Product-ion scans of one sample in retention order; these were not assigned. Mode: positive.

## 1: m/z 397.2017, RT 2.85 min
large (10-100%):
119.0858, 149.0225, 150.0253, 256.9624, 263.1297, 397.1999
small (0-10%):
91.0535, 133.0659, 135.0834, 207.0982, 276.9336, 352.3175, 380.2046, 380.2291

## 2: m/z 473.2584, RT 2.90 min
large (10-100%):
59.0631, 473.2650
small (0-10%):
116.9693, 195.0356, 201.0507, 279.0938, 288.1987, 305.1965, 306.1979, 324.3289, 353.2551, 420.3907, 456.2556, 456.4123

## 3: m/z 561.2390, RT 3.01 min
large (10-100%):
561.2372
small (0-10%):
195.0360, 502.2898, 502.3092, 543.4785

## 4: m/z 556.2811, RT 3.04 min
large (10-100%):
159.0800, 223.0623, 355.0676, 357.0669, 371.1015, 372.1019, 373.0990, 483.1905, 539.2542
small (0-10%):
225.0620, 268.9953, 283.0479, 356.0684, 556.2775

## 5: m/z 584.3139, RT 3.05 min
large (10-100%):
159.0822, 371.2307, 372.0565, 539.2518, 549.4523, 584.3123
small (0-10%):
116.9745, 220.1761, 231.0773, 253.1195, 373.0963, 390.0641, 483.1986, 566.0685

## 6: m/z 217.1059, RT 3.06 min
large (10-100%):
55.0585, 98.9758, 111.0462, 115.9656, 155.0742, 157.9772, 173.0818, 175.9854, 217.1086
small (0-10%):
83.0493, 101.0592, 127.0753, 133.9737, 193.9966

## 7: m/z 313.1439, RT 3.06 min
large (10-100%):
91.0561, 149.0213, 205.0870, 268.2532, 296.1983, 296.2263
small (0-10%):
119.0859

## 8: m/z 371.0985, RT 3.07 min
large (10-100%):
59.0635, 73.0481, 111.0459, 116.9682, 195.0357, 207.0391, 250.9664, 266.9973, 268.2609, 268.9529, 281.0510, 329.0155, 355.0720, 371.0968

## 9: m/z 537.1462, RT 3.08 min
large (10-100%):
184.0737, 195.0421, 211.0204, 223.0690, 269.1288, 281.0545, 355.0713, 371.1029, 403.2065, 416.9915, 417.1541, 477.2661, 481.1450, 481.1632

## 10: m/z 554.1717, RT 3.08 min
large (10-100%):
223.0645, 266.9987, 281.0518, 355.0702, 371.1015, 554.1767
small (0-10%):
207.0317, 297.0850, 537.1496

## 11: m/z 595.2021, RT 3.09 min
large (10-100%):
59.0622, 524.4582, 542.4574, 560.4728, 578.4839, 595.2018
small (0-10%):
279.2321, 280.2326, 392.3657, 478.3864, 537.4060, 559.4697, 577.4717, 578.5156

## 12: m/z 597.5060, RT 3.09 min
large (10-100%):
59.0638, 281.2480, 317.2653, 404.3572, 526.4688, 537.2817, 544.4778, 561.4832, 562.4907, 579.4938, 580.5031
small (0-10%):
263.2382, 299.2563, 579.5195

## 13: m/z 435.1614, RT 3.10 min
large (10-100%):
144.9436, 165.0291, 183.0367, 183.0512, 229.0051, 292.9436, 314.9844, 400.2666, 400.3292, 417.3715, 435.1572

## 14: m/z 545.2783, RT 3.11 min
large (10-100%):
183.0419, 229.0021, 435.1692, 545.2791
small (0-10%):
379.1072

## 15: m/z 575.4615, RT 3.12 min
large (10-100%):
433.1467, 557.4592, 575.4631
small (0-10%):
195.0365, 279.1350, 279.2387, 335.1890, 514.9619, 519.2077, 521.4323, 531.2722, 539.4537, 553.2495, 557.4308

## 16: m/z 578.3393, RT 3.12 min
large (10-100%):
119.0864, 120.0894, 532.2744, 533.2803, 560.4708, 578.3355
small (0-10%):
121.0892, 133.0652, 265.1344, 398.1977, 413.1740

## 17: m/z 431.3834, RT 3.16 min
large (10-100%):
195.0359, 237.0832, 431.3852
small (0-10%):
109.1039, 116.9664, 193.1584, 208.1720, 219.2227, 227.1916, 228.1925, 244.2027, 311.3006, 312.2907, 312.3049

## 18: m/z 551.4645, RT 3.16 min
large (10-100%):
120.0876, 141.0468, 265.1355, 497.4502, 516.3621, 533.4526, 534.2755, 534.3015, 551.4709
small (0-10%):
119.0842, 413.3244

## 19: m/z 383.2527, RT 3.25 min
large (10-100%):
323.2256, 341.2379, 383.2549

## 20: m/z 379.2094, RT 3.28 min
large (10-100%):
76.0422, 149.0211, 251.2025, 308.2174, 308.2302, 326.2317, 338.2042, 344.2355, 344.2487, 362.2553
small (0-10%):
95.0828, 109.1062, 269.2202, 344.1852

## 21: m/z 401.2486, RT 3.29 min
large (10-100%):
175.0070, 187.0072, 240.2344, 289.0627, 311.2948, 312.2971, 323.2324, 341.0991, 343.1956, 360.2151, 361.2001, 383.3250, 384.2789, 401.2517

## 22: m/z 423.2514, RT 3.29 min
large (10-100%):
170.9973, 185.0101, 341.1995, 382.2267, 400.2358
small (0-10%):
156.9792, 158.9956, 173.0119, 181.0532, 199.0213, 359.2122, 406.3587

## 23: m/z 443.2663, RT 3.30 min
large (10-100%):
309.2091, 323.2255, 341.2390, 383.2469, 443.2644
small (0-10%):
327.2200, 426.3161

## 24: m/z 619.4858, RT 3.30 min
large (10-100%):
339.2513, 619.4901

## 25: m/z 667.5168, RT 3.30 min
large (10-100%):
309.2106, 323.2272, 341.2369, 383.2470, 607.4988, 626.0958, 667.5178
small (0-10%):
219.1738, 367.2885, 473.3425, 610.0554, 625.5030, 650.4548

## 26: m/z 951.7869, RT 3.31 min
large (10-100%):
607.4929, 667.5162, 951.7878
small (0-10%):
309.2102, 323.2254, 891.7642

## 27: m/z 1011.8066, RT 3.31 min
large (10-100%):
667.5196, 727.5289, 951.7864, 1011.8016
small (0-10%):
309.2119

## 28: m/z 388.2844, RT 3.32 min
large (10-100%):
71.0877, 121.0637, 129.0543, 165.0927, 241.1853, 259.1333, 315.1988, 371.2325, 371.3150, 388.2823
small (0-10%):
59.0638, 89.0614, 111.0515, 157.0030

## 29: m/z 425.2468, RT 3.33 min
large (10-100%):
155.0138, 158.9747, 172.9895, 323.2224, 324.2293, 341.1813, 343.1953, 361.2051, 384.2163, 384.2501, 402.2211, 408.3441, 425.2449
small (0-10%):
187.0059

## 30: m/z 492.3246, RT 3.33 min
large (10-100%):
251.0464, 307.1093, 363.1739, 419.2302, 433.2773, 475.2948
small (0-10%):
163.0157, 432.1866, 457.3376, 475.3301

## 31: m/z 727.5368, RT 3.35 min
large (10-100%):
309.2082, 323.2245, 383.2479, 443.2655, 607.4930, 667.5189, 727.5381
small (0-10%):
341.2322, 686.4928

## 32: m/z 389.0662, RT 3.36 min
large (10-100%):
116.9684, 195.0354, 371.0540
small (0-10%):
329.2427, 389.0658

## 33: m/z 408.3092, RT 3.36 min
large (10-100%):
81.0195, 149.0228, 178.1166, 206.1535, 220.1650, 221.1739, 250.1785, 266.1718, 362.3042, 391.2870, 408.3086
small (0-10%):
150.0876, 164.1068, 294.1675

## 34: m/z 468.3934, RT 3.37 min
large (10-100%):
89.0590, 283.1733, 415.3579, 433.3846, 451.3742, 468.3893
small (0-10%):
115.0750, 127.1107, 133.0842, 151.1465, 405.3887, 451.1903, 451.2458, 451.3477

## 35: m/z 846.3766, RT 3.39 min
large (10-100%):
551.2314, 829.3444, 846.3687
small (0-10%):
279.1228, 695.2789

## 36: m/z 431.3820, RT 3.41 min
large (10-100%):
195.0355, 228.1977, 237.0824, 431.3857
small (0-10%):
116.9668, 161.0388, 163.1460, 175.1514, 181.1591, 193.1562, 211.1675, 227.1625, 244.1929, 244.2492

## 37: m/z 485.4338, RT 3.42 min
large (10-100%):
100.1125, 101.0614, 323.2208, 324.2283, 342.2425, 343.2031, 383.2444, 384.2237, 384.2471, 425.2355, 444.2643, 450.3593, 468.2176, 468.3306

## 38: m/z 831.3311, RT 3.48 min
large (10-100%):
195.0361, 637.3408
small (0-10%):
116.9683

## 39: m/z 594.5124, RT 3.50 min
large (10-100%):
279.2310, 405.3708, 523.4454, 559.4729, 577.4806
small (0-10%):
297.2415, 391.3658, 417.3772, 435.3380, 505.4462, 541.4449, 541.4783

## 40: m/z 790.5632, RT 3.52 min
large (10-100%):
184.0730, 772.5479, 790.5572
small (0-10%):
177.0896

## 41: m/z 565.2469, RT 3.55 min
large (10-100%):
195.0350, 215.1397, 223.0505, 329.0076, 371.0543, 453.1285, 509.1791, 565.2445
small (0-10%):
59.0629, 279.1169, 311.0033, 397.0555, 453.1173, 548.2945

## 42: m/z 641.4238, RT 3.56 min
large (10-100%):
219.1754, 583.4208
small (0-10%):
59.0629, 448.3879, 582.3907, 624.4122

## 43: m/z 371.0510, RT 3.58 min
large (10-100%):
59.0628, 116.9692, 195.0368, 268.2622, 293.0006, 310.9759, 311.0037, 328.9945, 354.3382, 371.0536
small (0-10%):
59.0724, 241.1810, 311.1724, 353.1978

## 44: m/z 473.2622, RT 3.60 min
large (10-100%):
59.0636, 195.0378, 279.0920, 473.2634
small (0-10%):
116.9700, 237.0845, 413.1439

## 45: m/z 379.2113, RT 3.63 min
large (10-100%):
149.0237, 214.9548, 215.1807, 217.0260, 233.1939, 251.2006, 258.9588, 258.9734, 308.2204, 318.9808, 326.2313, 344.2401, 362.2507
small (0-10%):
101.0609

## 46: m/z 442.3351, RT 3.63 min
large (10-100%):
117.0908, 175.1317, 425.3124, 442.3393
small (0-10%):
59.0517, 233.1744, 251.1893, 384.3174, 407.2457, 407.3971, 425.3748

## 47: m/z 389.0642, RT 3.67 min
large (10-100%):
116.9685, 195.0367, 371.0553
small (0-10%):
134.9779, 389.0648

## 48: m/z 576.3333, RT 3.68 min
large (10-100%):
119.0881, 397.1992, 531.2714, 559.4725, 576.3312
small (0-10%):
133.0645, 279.2332, 307.1182, 411.1887, 479.3942, 541.4580, 558.4528, 559.3012

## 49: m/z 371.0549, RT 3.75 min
large (10-100%):
59.0629, 116.9676, 129.0511, 195.0356, 268.2574, 295.0022, 310.9793, 312.3230, 354.3787, 371.0509
small (0-10%):
74.1029, 241.1805, 268.9468, 328.9997

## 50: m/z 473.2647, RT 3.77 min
large (10-100%):
59.0629, 195.0378, 279.0925, 473.2652
small (0-10%):
59.0736, 88.0758, 116.9723, 134.9787, 175.1192, 237.0796, 413.2751

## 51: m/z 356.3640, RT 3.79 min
large (10-100%):
59.0634, 298.3077
small (0-10%):
59.0850, 118.0756, 296.0847

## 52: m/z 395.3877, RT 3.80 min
large (10-100%):
59.0674, 149.0234, 159.1178, 195.1262, 274.9381, 292.9494, 324.2069, 378.2488, 378.3250, 395.3819
small (0-10%):
116.9676, 312.9847, 313.1645, 377.3161

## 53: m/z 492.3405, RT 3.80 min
large (10-100%):
116.9684, 195.0348, 251.0473, 307.1134, 363.1720, 419.2421, 457.3287, 475.2976, 492.3422

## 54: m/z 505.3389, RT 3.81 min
large (10-100%):
59.0628, 505.3380
small (0-10%):
116.9637, 119.0845, 133.0700, 134.0704, 141.1600, 188.1552, 195.0352, 408.3341, 444.9665, 444.9873, 488.2844, 496.8701

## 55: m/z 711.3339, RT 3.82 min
large (10-100%):
59.0624, 651.1432, 711.3287
small (0-10%):
119.0815, 195.0362, 567.3553, 571.2059, 649.2935

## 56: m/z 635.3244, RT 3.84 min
large (10-100%):
523.2057, 579.2599, 635.3207
small (0-10%):
163.1106, 195.0331, 219.1750, 271.2068, 323.2307, 361.0956, 467.1361, 523.1925, 523.2425, 579.2845, 594.1407

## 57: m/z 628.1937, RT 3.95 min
large (10-100%):
223.0631, 266.9988, 281.0511, 341.0176, 355.0699, 371.1008, 429.0883, 445.1196, 628.1920
small (0-10%):
207.0317, 297.0819, 593.1567

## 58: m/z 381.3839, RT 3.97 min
large (10-100%):
59.0666, 81.0727, 98.9766, 172.9432, 173.1028, 195.0388, 200.9762, 252.0482, 260.9569, 265.2666, 320.9852, 326.2432, 336.3253, 364.3073

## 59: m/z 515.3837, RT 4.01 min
large (10-100%):
59.0634, 515.3782
small (0-10%):
100.1073, 116.9682, 195.0316, 237.0807, 237.0873, 394.9703, 453.1809, 455.0335, 455.9055, 471.3194, 471.3467, 498.3293

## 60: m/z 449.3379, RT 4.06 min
large (10-100%):
59.0631, 449.3374
small (0-10%):
195.0333, 414.3307, 432.3226

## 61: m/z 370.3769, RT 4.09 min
large (10-100%):
59.0630, 208.1664, 227.1241, 312.3360, 325.3299, 353.2029, 353.2971, 353.3422
small (0-10%):
71.0552, 85.0629, 135.1184, 292.9181, 317.2036, 335.2547

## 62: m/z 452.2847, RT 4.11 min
large (10-100%):
59.0621, 149.0197, 239.1521, 391.2921, 417.3756, 435.3680, 435.3863, 452.2854
small (0-10%):
59.0681, 60.0668, 133.0848, 195.1202, 399.3126, 435.1933

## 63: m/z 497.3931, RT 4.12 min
large (10-100%):
59.0634, 98.9765, 104.1047, 184.0773, 284.1785, 332.9793, 377.2803, 377.3092, 393.1518, 411.2511, 414.2790, 415.2681, 415.2922, 480.3841

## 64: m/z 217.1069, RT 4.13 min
large (10-100%):
55.0580, 111.0431, 155.0732, 173.0820, 175.9885, 199.0957, 217.1097
small (0-10%):
83.0495, 113.0579, 115.9642, 129.0612, 157.0137, 157.9857, 199.1048

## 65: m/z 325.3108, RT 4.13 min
large (10-100%):
59.0635, 98.9820, 101.0618, 141.1264, 177.0126, 195.0381, 208.1712, 226.1839, 280.2661, 308.2466
small (0-10%):
59.0488, 180.1784

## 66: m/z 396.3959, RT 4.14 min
large (10-100%):
59.0628, 101.0614, 149.0237, 249.0776, 261.1472, 379.2128, 396.3930
small (0-10%):
57.0726, 113.1328, 121.0296, 295.1901, 379.3180

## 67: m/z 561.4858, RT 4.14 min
large (10-100%):
561.4843
small (0-10%):
57.0718, 171.0660, 171.1517, 195.0351, 321.2768, 413.2606, 419.3841, 501.2007, 543.4827

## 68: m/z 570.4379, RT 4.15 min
large (10-100%):
177.0908, 371.2048, 570.4361
small (0-10%):
133.0648, 133.0844, 255.2310, 489.4616, 499.4297, 507.4746, 517.4652, 535.4784, 553.4014, 553.4802

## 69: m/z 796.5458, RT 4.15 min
large (10-100%):
184.0745, 778.5350, 796.5442
small (0-10%):
737.4786

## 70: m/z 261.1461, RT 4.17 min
large (10-100%):
59.9332, 98.9749, 99.9777, 140.0032, 141.0020, 158.9911, 159.0005, 159.9647, 160.0003, 160.0063, 160.0392, 180.9776, 201.0218, 201.0868

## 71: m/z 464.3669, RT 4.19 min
large (10-100%):
74.0974, 149.0225, 223.0618, 267.0045, 281.0442, 355.0670, 429.3691, 446.3766, 446.3986, 464.3661
small (0-10%):
153.0845, 195.0281, 295.2171, 365.3126

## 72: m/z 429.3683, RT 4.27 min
large (10-100%):
59.0632, 383.3315, 429.3706
small (0-10%):
165.0899, 195.0379, 268.2646, 340.3204, 371.0522, 384.3266, 388.2506

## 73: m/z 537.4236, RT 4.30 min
large (10-100%):
59.0628, 116.9677, 195.0355, 282.0516, 457.3612, 477.2702, 537.4229
small (0-10%):
239.0079, 417.2790, 433.2585, 433.2931, 433.3066, 477.3050

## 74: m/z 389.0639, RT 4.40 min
large (10-100%):
116.9685, 195.0363, 371.0542
small (0-10%):
389.0650

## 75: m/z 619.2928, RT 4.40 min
large (10-100%):
619.2938
small (0-10%):
117.0111, 195.0374, 589.2828, 589.3085

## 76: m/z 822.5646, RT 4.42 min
large (10-100%):
184.0735, 804.5521, 822.5593

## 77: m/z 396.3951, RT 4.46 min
large (10-100%):
59.0631, 149.0229, 379.2128, 396.3957
small (0-10%):
101.0601, 249.0751, 261.1505, 379.2379

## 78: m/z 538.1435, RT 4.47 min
large (10-100%):
207.0321, 223.0636, 225.0435, 281.0509, 297.0837, 299.0618, 521.1156, 538.1456
small (0-10%):
503.1087

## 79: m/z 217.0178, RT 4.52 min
large (10-100%):
55.0567, 83.0494, 98.9765, 111.0426, 115.9632, 127.0742, 133.9750, 155.0701, 157.9728, 158.0162, 173.0807, 174.9890, 175.9838, 199.0956

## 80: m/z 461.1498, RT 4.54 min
large (10-100%):
59.0619, 177.0637, 347.2958, 355.0808, 419.3566, 443.3406
small (0-10%):
149.0607, 179.0717, 296.9343, 316.1501, 355.0622, 401.1763, 401.2046, 444.3208

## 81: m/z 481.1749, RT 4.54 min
large (10-100%):
208.0322, 209.0284, 223.0839, 282.0510, 283.0441, 284.0513, 299.0739, 356.0721, 357.0691, 358.0647, 372.0992, 373.0986, 374.1005, 481.1755

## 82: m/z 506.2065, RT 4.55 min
large (10-100%):
116.9673, 195.0381, 223.0550, 226.9533, 321.0316, 377.0915, 433.1544, 461.3654, 465.1825, 489.2108
small (0-10%):
147.0182, 465.1619

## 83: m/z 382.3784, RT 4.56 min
large (10-100%):
59.0645, 87.0482, 101.0633, 115.0787, 195.0410, 231.1622, 322.2978, 329.2429, 347.2430, 365.2115, 365.2290, 365.2661, 365.3005, 382.3775

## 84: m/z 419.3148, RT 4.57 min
large (10-100%):
57.0726, 85.1026, 127.1507, 149.0231, 167.0340, 275.1648, 293.1724, 360.3199, 383.3454, 402.3503
small (0-10%):
71.0885, 179.1902

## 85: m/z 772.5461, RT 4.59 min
large (10-100%):
184.0719, 435.3465, 772.5467
small (0-10%):
86.1015, 295.1959, 360.3228, 435.2996, 435.3959, 754.5022, 754.5648, 755.5731

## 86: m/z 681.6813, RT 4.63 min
large (10-100%):
344.3496, 621.3091, 681.6849
small (0-10%):
664.4525

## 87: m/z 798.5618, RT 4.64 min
large (10-100%):
184.0733, 780.5496, 798.5618

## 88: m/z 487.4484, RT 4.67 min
large (10-100%):
59.0632, 195.0364, 427.2543, 469.3767
small (0-10%):
195.0276, 469.3531

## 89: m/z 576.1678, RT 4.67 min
large (10-100%):
463.0491, 479.0807, 520.1051, 559.4684, 576.1700
small (0-10%):
299.0314, 497.0891, 503.2928, 541.4572, 559.3339, 559.3594

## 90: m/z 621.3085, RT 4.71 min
large (10-100%):
509.1835, 565.2455, 621.3054
small (0-10%):
223.0508, 271.2062, 279.1147, 297.1254, 321.0325, 335.1747, 377.0996, 433.1502, 453.1213, 538.2517, 565.2743

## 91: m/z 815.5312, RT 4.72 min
large (10-100%):
195.0358, 219.1749
small (0-10%):
184.0750, 334.1771, 552.3390, 770.5113, 798.5125

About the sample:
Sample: method: positive mode; run type: pooled QC
Dataset: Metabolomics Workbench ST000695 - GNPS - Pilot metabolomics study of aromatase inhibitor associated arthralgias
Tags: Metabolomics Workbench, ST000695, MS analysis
